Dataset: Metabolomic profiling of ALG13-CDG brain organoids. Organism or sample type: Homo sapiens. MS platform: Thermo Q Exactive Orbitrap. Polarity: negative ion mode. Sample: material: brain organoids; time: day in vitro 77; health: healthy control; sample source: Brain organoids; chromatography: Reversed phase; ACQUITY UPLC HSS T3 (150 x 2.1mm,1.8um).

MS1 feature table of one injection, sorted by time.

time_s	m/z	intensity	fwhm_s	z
600	240.871	1.3e6	19	-
600	197.007	1.1e6	13	-
600	202.903	8.1e5	36	-
600	122.025	4.5e6	203	1
600	206.968	1.5e6	16	-
600	99.009	1.0e6	16	-
600	150.056	8.7e5	33	-
600	136.040	8.7e5	161	-
600	161.894	8.6e5	38	-
600	164.896	8.6e5	41	-
600	162.020	8.2e5	151	-
600	356.998	7.6e5	8	-
600	198.905	6.3e5	41	-
601	341.025	1.4e6	8	-
602	289.033	8.4e6	11	1
604	87.009	1.7e7	6	-
604	161.914	1.3e7	3	-
604	174.002	2.5e6	16	-
604	181.947	1.7e6	17	-
604	188.018	1.1e6	17	-
605	133.992	1.1e7	4	1
605	143.991	4.7e6	17	-
606	124.984	8.1e6	3	-
607	146.966	1.4e7	4	-
607	133.992	1.1e7	8	-
607	162.914	1.8e6	5	-
609	87.009	9.0e6	2	-
609	326.192	4.7e6	12	1
609	159.965	2.3e6	13	-
609	155.010	1.1e6	10	-
609	111.020	1.1e6	12	-
609	376.208	8.9e5	13	1
610	146.966	1.5e7	8	-
610	237.950	1.2e6	13	-
610	124.984	1.1e7	8	-
610	87.009	9.5e6	2	-
610	243.899	5.8e5	8	-
611	162.914	2.1e6	9	1
611	159.919	8.8e5	13	-
611	207.878	8.3e5	13	-
611	205.878	5.5e5	13	-
611	130.051	5.5e6	3	-
611	130.015	3.0e6	3	-
613	141.017	1.6e7	3	-
614	89.025	1.4e7	2	-
614	162.041	1.8e6	11	-
615	130.015	4.3e6	8	1
616	130.051	9.1e6	9	1
617	171.986	4.1e6	17	-
617	130.944	9.7e6	6	-
618	322.044	1.9e6	16	1
619	119.035	6.6e6	20	-
619	88.040	9.9e5	10	-
622	662.603	5.7e6	8	2
622	540.054	1.9e6	9	1
622	993.649	1.7e6	6	2
622	711.089	1.2e6	8	2
622	73.569	1.1e6	9	-
622	760.077	1.0e6	10	1
622	73.569	6.6e5	9	-
622	169.012	6.6e6	8	-
622	171.041	4.9e6	2	-
622	744.104	6.9e5	12	-
622	1004.640	6.3e5	7	2
623	155.002	6.7e6	2	-
624	203.067	6.4e6	2	-
624	110.976	1.3e6	12	-
624	171.041	1.2e7	2	-
624	144.967	6.1e5	20	-
625	249.055	5.9e5	15	-
626	169.012	8.0e6	5	-
626	119.035	6.9e6	14	-
626	162.894	2.1e6	194	-
626	184.986	1.3e6	21	-
626	105.019	6.5e5	55	-
627	197.007	4.8e6	15	1
627	199.022	1.7e6	20	1
627	182.997	9.7e5	69	1
628	171.006	5.6e6	31	-
628	206.968	2.0e6	18	-
628	130.944	1.1e7	12	-
628	127.051	1.1e7	5	1
628	259.022	8.6e6	15	-
628	213.038	1.4e6	20	1
628	313.065	9.0e5	8	-
628	301.044	5.9e5	9	-
629	128.035	1.0e7	6	1
629	155.002	7.5e6	5	-
629	172.045	1.9e6	9	-
629	159.894	1.5e6	110	-
629	173.045	5.7e5	16	-
629	302.992	1.7e6	10	-
630	168.991	1.3e7	2	-
630	285.070	1.6e6	9	1
631	199.038	1.6e6	10	-
631	194.095	1.2e6	52	-
631	185.043	2.7e6	85	-
632	234.872	6.7e5	87	-
632	155.002	8.9e6	43	-
632	240.871	1.0e6	102	-
633	78.959	6.4e6	17	-
633	130.944	1.4e7	7	-
633	204.904	1.1e6	103	-
633	300.127	1.1e6	55	-
634	373.065	1.2e6	7	-
634	72.993	9.0e5	102	-
635	99.926	2.6e6	277	-
637	170.995	1.2e6	16	-
638	78.959	1.1e7	16	-
638	214.033	1.8e6	10	1
638	288.949	1.2e6	18	-
638	242.028	7.0e5	10	-
638	237.871	6.7e5	99	-
638	281.004	5.9e5	18	-
638	251.997	5.8e5	17	-
638	324.009	5.6e5	9	-
639	130.944	1.3e7	6	1
639	132.030	2.8e6	12	1
639	269.916	6.0e5	13	-
640	268.916	5.9e6	13	1
640	266.967	1.7e6	16	-
640	360.970	1.6e6	12	-
640	98.974	8.1e5	18	-
640	338.988	1.2e7	12	1
640	278.988	3.0e6	20	-
640	356.998	2.0e6	12	-
640	508.987	5.5e5	9	-
641	169.994	3.2e6	16	-
642	250.994	9.3e6	18	-
643	119.035	6.3e6	34	-
643	158.893	8.0e5	34	-
643	168.987	7.2e5	13	-
643	130.944	1.3e7	10	-
646	156.895	1.3e6	217	-
646	238.870	7.1e5	100	-
648	158.893	8.0e5	3	-
648	144.030	2.9e6	10	1
648	154.975	1.5e6	24	-
651	94.030	2.4e6	907	-
651	89.025	1.6e7	2	-
652	158.893	7.3e5	3	-
652	190.072	1.3e7	9	1
652	130.944	1.3e7	5	-
652	146.046	3.5e6	14	1
654	115.040	1.2e7	5	-
654	272.054	2.0e6	10	-
654	158.893	7.9e5	6	-
655	295.042	6.9e5	11	-
656	89.025	1.6e7	2	-
657	148.008	1.0e6	10	-
660	174.077	3.0e6	9	1
661	89.025	1.7e7	2	-
661	197.043	2.8e6	11	1
661	130.944	1.3e7	6	-
661	225.038	1.3e6	10	1
661	158.893	6.9e5	4	-
662	421.005	5.7e5	12	-
665	178.018	5.4e5	9	-
667	130.944	1.2e7	5	-
667	297.021	9.2e5	10	-
668	251.015	8.0e5	60	-
669	168.991	6.7e6	14	-
671	89.024	1.5e7	4	-
671	160.062	8.3e6	9	1
672	176.909	8.5e5	217	-
674	119.035	5.4e6	13	-
674	92.975	7.1e5	15	-
674	155.002	8.7e6	8	-
677	145.992	1.6e6	9	-
679	347.039	2.2e6	15	-
680	89.024	1.5e7	7	-
680	362.050	2.6e6	17	1
680	133.051	2.3e6	16	1
682	89.024	1.4e7	6	-
682	130.944	1.3e7	6	-
682	174.114	1.0e6	220	-
683	376.118	1.2e6	9	1
684	155.002	8.9e6	17	-
684	204.088	1.0e6	57	-
685	216.088	6.6e6	9	1
686	144.030	1.4e7	3	-
686	182.013	4.9e6	10	1
687	180.042	2.5e6	10	-
687	113.024	1.3e6	13	-
688	130.944	1.1e7	3	-
688	87.045	9.8e6	4	-
690	89.024	1.3e7	5	-
691	176.056	1.7e7	10	1
691	130.944	1.2e7	10	-
691	100.004	2.4e6	10	-
691	258.059	1.5e6	9	1
691	168.067	6.4e5	99	-
692	89.025	1.3e7	3	-
692	96.970	1.3e7	2	-
692	130.944	1.3e7	2	-
692	119.035	6.4e6	36	-
692	87.045	1.3e7	6	-
693	353.161	6.1e5	54	-
695	96.970	1.2e7	5	-
695	352.158	4.3e6	69	-
